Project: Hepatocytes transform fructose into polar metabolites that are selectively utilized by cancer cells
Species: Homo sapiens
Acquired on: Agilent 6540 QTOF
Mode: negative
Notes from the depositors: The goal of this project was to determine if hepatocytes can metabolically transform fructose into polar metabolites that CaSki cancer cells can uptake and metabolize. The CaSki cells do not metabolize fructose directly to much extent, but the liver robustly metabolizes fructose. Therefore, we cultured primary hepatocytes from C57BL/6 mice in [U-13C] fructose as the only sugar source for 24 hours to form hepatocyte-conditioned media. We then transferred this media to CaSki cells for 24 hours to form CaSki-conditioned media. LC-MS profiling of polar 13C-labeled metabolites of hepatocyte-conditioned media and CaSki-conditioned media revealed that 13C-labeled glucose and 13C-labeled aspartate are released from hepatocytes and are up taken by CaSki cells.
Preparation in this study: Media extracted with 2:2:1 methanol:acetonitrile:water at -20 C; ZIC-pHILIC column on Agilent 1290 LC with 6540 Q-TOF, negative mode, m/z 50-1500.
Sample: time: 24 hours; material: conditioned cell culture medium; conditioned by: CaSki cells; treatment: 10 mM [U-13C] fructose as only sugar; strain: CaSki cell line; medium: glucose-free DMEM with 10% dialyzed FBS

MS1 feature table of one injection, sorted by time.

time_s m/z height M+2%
844 205.007 9.8e2 -
844 528.891 6.9e2 -
845 562.877 9.2e2 -
845 117.955 5.9e2 -
846 564.937 8.3e2 -
846 95.980 8.2e2 -
846 518.276 6.5e2 -
846 104.001 5.9e2 -
847 194.931 1.1e3 -
847 245.883 1.1e3 -
847 448.891 1.1e3 -
847 130.997 6.1e2 -
848 900.794 7.1e2 -
848 352.315 6.9e2 -
849 214.941 6.0e2 -
849 177.114 5.7e2 -
850 438.974 1.1e3 -
850 194.868 5.7e2 -
851 200.956 1.2e3 -
851 448.897 1.1e3 -
851 150.998 9.3e2 -
851 98.966 8.8e2 -
851 527.890 7.2e2 -
851 170.998 6.7e2 -
851 268.999 6.2e2 -
851 160.947 6.1e2 -
852 86.975 5.8e2 -
853 488.967 7.8e2 -
854 180.996 5.6e2 -
855 95.982 9.2e2 -
855 315.847 6.6e2 -
855 290.992 6.4e2 -
855 208.018 6.2e2 -
855 358.910 6.2e2 -
856 60.996 8.3e2 -
857 274.891 1.7e3 -
857 982.005 8.4e2 -
857 166.989 7.0e2 -
857 107.938 6.5e2 -
858 123.904 1.3e3 -
859 372.973 6.9e2 -
859 253.001 6.0e2 -
859 900.801 5.4e2 -
860 328.910 1.2e3 -
860 140.985 8.4e2 -
861 106.003 7.0e2 -
861 564.838 6.4e2 -
862 252.939 1.0e3 -
863 330.909 8.0e2 -
864 230.990 1.3e3 -
864 160.950 6.7e2 -
865 255.235 1.4e3 -
866 430.292 1.3e3 -
866 579.801 8.7e2 -
866 151.000 6.9e2 -
867 388.980 1.1e3 -
867 147.032 7.8e2 -
867 173.005 7.5e2 -
867 228.993 5.6e2 -
868 105.938 1.3e3 -
868 226.993 1.1e3 -
868 368.990 6.0e2 -
868 294.184 5.8e2 -
870 981.996 7.6e2 -
870 348.871 6.8e2 -
870 114.940 5.7e2 -
871 338.976 1.6e3 -
871 149.010 9.2e2 -
871 282.987 6.4e2 -
871 538.967 6.2e2 -
872 193.024 1.5e3 -
872 230.993 1.1e3 -
872 346.817 9.0e2 -
872 268.995 8.5e2 -
873 388.875 6.1e2 -
873 220.922 5.9e2 -
874 140.982 1.0e3 -
874 283.269 9.8e2 -
874 374.882 5.9e2 -
874 461.254 5.8e2 -
874 120.999 5.6e2 -
875 225.008 1.4e3 -
875 194.995 1.3e3 -
875 448.895 1.2e3 -
875 372.904 1.1e3 -
875 292.953 6.2e2 -
876 129.018 6.4e2 -
877 196.944 1.7e3 -
877 438.969 1.1e3 -
877 341.313 6.7e2 -
877 614.939 5.5e2 -
878 878.816 6.1e2 -
879 239.981 9.4e2 -
879 140.985 9.2e2 -
879 330.917 7.2e2 -
879 235.007 7.1e2 -
880 350.320 1.5e3 -
880 194.932 1.1e3 -
880 205.006 6.8e2 -
880 488.972 5.7e2 -
880 199.956 5.5e2 -
881 564.938 8.2e2 -
881 134.020 5.4e2 -
882 193.025 1.3e3 -
882 160.948 7.9e2 -
882 528.890 6.7e2 -
882 117.958 5.4e2 -
882 664.927 5.4e2 -
883 346.872 9.4e2 -
883 245.885 8.1e2 -
883 494.976 7.5e2 -
883 112.984 6.5e2 -
884 166.055 1.1e3 -
884 514.939 6.8e2 -
884 208.022 6.1e2 -
885 230.990 1.1e3 -
885 288.905 9.1e2 -
886 125.902 1.1e3 -
886 374.877 6.8e2 -
887 350.313 1.2e3 -
887 84.009 5.5e2 -
888 590.826 1.7e3 -
888 357.028 1.3e3 -
888 444.977 1.1e3 -
888 352.319 7.1e2 -
888 340.992 5.6e2 -
888 382.989 5.4e2 -
889 194.992 1.6e3 -
889 357.032 1.1e3 -
889 414.860 7.6e2 -
890 280.989 1.3e3 -
890 290.993 6.7e2 -
891 900.799 7.8e2 -
891 245.881 7.3e2 -
891 612.768 5.9e2 -
892 230.995 9.2e2 -
892 315.859 5.7e2 -
892 270.979 5.5e2 -
893 225.009 1.1e3 -
893 270.985 7.6e2 -
893 128.037 6.2e2 -
893 268.993 5.9e2 -
894 194.934 1.2e3 -
894 115.005 1.0e3 -
894 78.962 7.9e2 -
895 372.906 1.2e3 -
895 107.937 7.9e2 -
896 338.976 1.6e3 -
896 240.998 8.0e2 -
896 348.870 7.9e2 -
896 150.995 7.5e2 -
896 538.967 5.4e2 -
897 194.991 1.3e3 -
897 329.032 1.1e3 -
897 170.997 9.6e2 -
897 878.823 6.2e2 -
897 358.912 6.2e2 -
898 351.929 1.5e3 -
898 225.004 8.3e2 -
898 982.006 7.8e2 -
898 390.987 6.9e2 -
898 372.978 6.4e2 -
898 268.999 5.9e2 -
899 438.974 1.0e3 -
899 245.885 8.4e2 -
899 281.936 6.1e2 -
899 166.987 5.7e2 -
899 129.020 5.4e2 -
900 160.942 5.6e2 -
901 348.874 7.1e2 -
901 292.952 5.4e2 -
902 527.896 6.6e2 -
902 374.879 6.4e2 -
903 193.024 1.4e3 -
904 350.317 1.4e3 -
904 194.930 1.1e3 -
904 256.933 6.6e2 -
904 210.993 6.3e2 -
904 153.068 5.6e2 -
905 514.944 8.2e2 -
905 346.818 8.0e2 -
905 295.997 5.7e2 -
905 340.999 5.4e2 -
906 252.938 1.0e3 -
906 150.997 7.0e2 -
908 253.002 1.6e3 -
908 438.968 1.2e3 -
908 60.995 1.0e3 -
908 330.910 7.9e2 -
908 294.180 5.4e2 -
909 254.002 6.5e2 -
909 348.867 5.9e2 -
910 149.010 1.2e3 -
910 112.985 7.6e2 -
910 114.938 6.5e2 -
912 726.800 6.5e2 -
913 140.985 1.1e3 -
913 230.990 1.1e3 -
913 208.021 6.0e2 -
914 280.992 1.5e3 -
914 161.012 7.5e2 -
915 103.004 8.9e2 -
915 283.267 8.5e2 -
915 160.952 6.3e2 -
916 351.817 1.0e3 -
917 111.008 1.1e3 -
917 444.974 7.3e2 -
917 488.962 6.1e2 -
918 111.010 1.3e3 -
918 173.010 8.8e2 -
918 346.814 7.1e2 -
918 163.027 5.4e2 -
919 234.930 1.6e3 -
919 104.000 6.5e2 -
919 612.765 6.0e2 -
920 194.871 6.1e2 -
920 160.950 5.9e2 -
920 1024.924 5.4e2 -
921 490.965 1.1e3 -
921 351.927 9.0e2 -
921 848.961 7.6e2 -
922 351.811 8.0e2 -
923 105.938 1.3e3 -
923 444.980 8.0e2 -
924 200.960 9.4e2 -
924 129.021 6.3e2 -
925 158.996 7.6e2 -
925 330.910 7.4e2 -
925 150.999 6.6e2 -
926 312.995 6.1e2 -
926 342.812 5.4e2 -
927 125.904 7.6e2 -
927 374.882 6.7e2 -
929 324.984 1.7e3 -
929 403.840 1.6e3 -
929 444.978 1.1e3 -
929 222.998 5.9e2 -
930 200.957 1.3e3 -
930 240.993 9.0e2 -
930 170.996 7.9e2 -
930 390.996 5.7e2 -
931 490.971 1.2e3 -
932 252.998 5.7e2 -
934 230.995 7.1e2 -
934 614.939 6.0e2 -
934 214.938 5.8e2 -
935 144.979 1.6e3 -
935 430.292 1.3e3 -
935 288.907 6.5e2 -
936 280.990 1.2e3 -
936 902.775 5.4e2 -
937 281.940 6.3e2 -
938 550.839 8.5e2 -
938 210.991 6.8e2 -
938 196.870 6.7e2 -
938 290.991 6.1e2 -
938 564.845 5.7e2 -
939 726.811 9.3e2 -
939 245.884 7.6e2 -
939 340.993 6.0e2 -
939 878.822 5.4e2 -
940 252.942 8.0e2 -
940 128.038 6.3e2 -
941 438.973 1.1e3 -
941 147.031 7.6e2 -
941 315.851 5.4e2 -
942 388.974 1.4e3 -
942 198.957 9.6e2 -
942 527.896 5.6e2 -
943 351.928 1.5e3 -
943 703.640 7.3e2 -
943 283.272 6.3e2 -
944 281.935 7.4e2 -
944 527.888 5.9e2 -
944 180.992 5.8e2 -
944 107.939 5.7e2 -
945 564.934 8.0e2 -
946 346.820 9.4e2 -
946 290.995 8.1e2 -
946 115.004 7.4e2 -
946 346.870 6.3e2 -
946 118.999 6.1e2 -
947 252.937 1.1e3 -
947 550.846 8.0e2 -
948 158.995 1.7e3 -
948 144.982 1.1e3 -
948 374.885 7.7e2 -
949 193.021 1.3e3 -
949 330.911 8.5e2 -
950 374.880 7.8e2 -
951 194.931 1.2e3 -
951 173.107 1.0e3 -
951 194.871 5.7e2 -
952 528.891 7.6e2 -
953 352.932 1.4e3 -
953 95.981 1.1e3 -
953 193.026 1.1e3 -
953 550.836 7.0e2 -
953 288.904 6.8e2 -
953 87.007 6.2e2 -
953 518.273 5.6e2 -
953 281.943 5.6e2 -
954 900.793 6.4e2 -
955 140.983 1.2e3 -
955 218.987 6.1e2 -
956 900.810 6.7e2 -
956 98.966 6.5e2 -
956 252.998 6.4e2 -
956 294.001 5.7e2 -
957 112.939 1.5e3 -
957 255.239 1.3e3 -
957 448.895 1.2e3 -
957 579.804 6.0e2 -
957 294.180 5.4e2 -
958 490.968 1.3e3 -
959 444.985 7.8e2 -
959 936.872 7.0e2 -
959 348.871 6.5e2 -
959 266.981 5.8e2 -
961 372.905 9.8e2 -
961 171.002 7.7e2 -
961 112.985 5.9e2 -
962 352.321 5.4e2 -
963 166.057 1.6e3 -
963 160.950 6.9e2 -
963 527.890 6.2e2 -
964 144.980 1.3e3 -
965 274.898 1.9e3 -
965 328.908 9.9e2 -
965 283.268 7.8e2 -
966 286.977 1.1e3 -
966 350.318 9.9e2 -
966 550.841 8.5e2 -
966 150.999 7.2e2 -
967 193.023 1.4e3 -
967 328.912 1.2e3 -
967 514.942 8.8e2 -
968 351.815 1.1e3 -
969 230.990 1.3e3 -
969 444.978 1.2e3 -
969 245.882 7.5e2 -
969 564.939 6.7e2 -
970 548.866 1.1e3 -
971 430.294 8.4e2 -
971 703.638 6.9e2 -
971 118.996 5.5e2 -
972 527.896 6.2e2 -
973 726.805 1.1e3 -
973 240.996 8.7e2 -
973 98.964 6.5e2 -
974 191.134 1.5e3 -
975 196.941 1.6e3 -
975 392.882 1.5e3 -
975 115.004 6.5e2 -
976 60.994 9.4e2 -
976 282.989 8.9e2 -
976 527.889 6.6e2 -
976 288.901 6.6e2 -
976 284.992 5.8e2 -
977 444.973 1.1e3 -
977 103.999 5.4e2 -
978 388.974 1.4e3 -
978 90.973 7.8e2 -
978 703.630 6.2e2 -
978 238.922 6.2e2 -
978 147.034 6.0e2 -
979 180.994 6.1e2 -
980 280.989 9.1e2 -
980 488.968 8.8e2 -
980 514.937 8.4e2 -
980 170.998 6.9e2 -
980 740.806 6.0e2 -
980 275.890 5.5e2 -
981 281.938 6.9e2 -
981 900.802 6.8e2 -
982 176.963 1.7e3 -
982 352.926 1.4e3 -
982 330.910 8.4e2 -
982 528.893 6.8e2 -
983 430.295 7.0e2 -
984 125.901 9.3e2 -
984 564.936 8.3e2 -
984 84.008 5.6e2 -
986 140.985 1.2e3 -
986 351.931 9.7e2 -
986 346.872 9.1e2 -
986 372.976 6.2e2 -
987 352.928 1.2e3 -
987 252.999 5.7e2 -
988 330.905 8.6e2 -
989 170.999 8.8e2 -
990 340.991 5.4e2 -
990 129.018 5.4e2 -
991 194.994 9.5e2 -
991 95.982 9.5e2 -
991 288.905 6.3e2 -
991 290.992 5.8e2 -
991 614.936 5.4e2 -
992 200.959 1.1e3 -
992 350.318 8.2e2 -
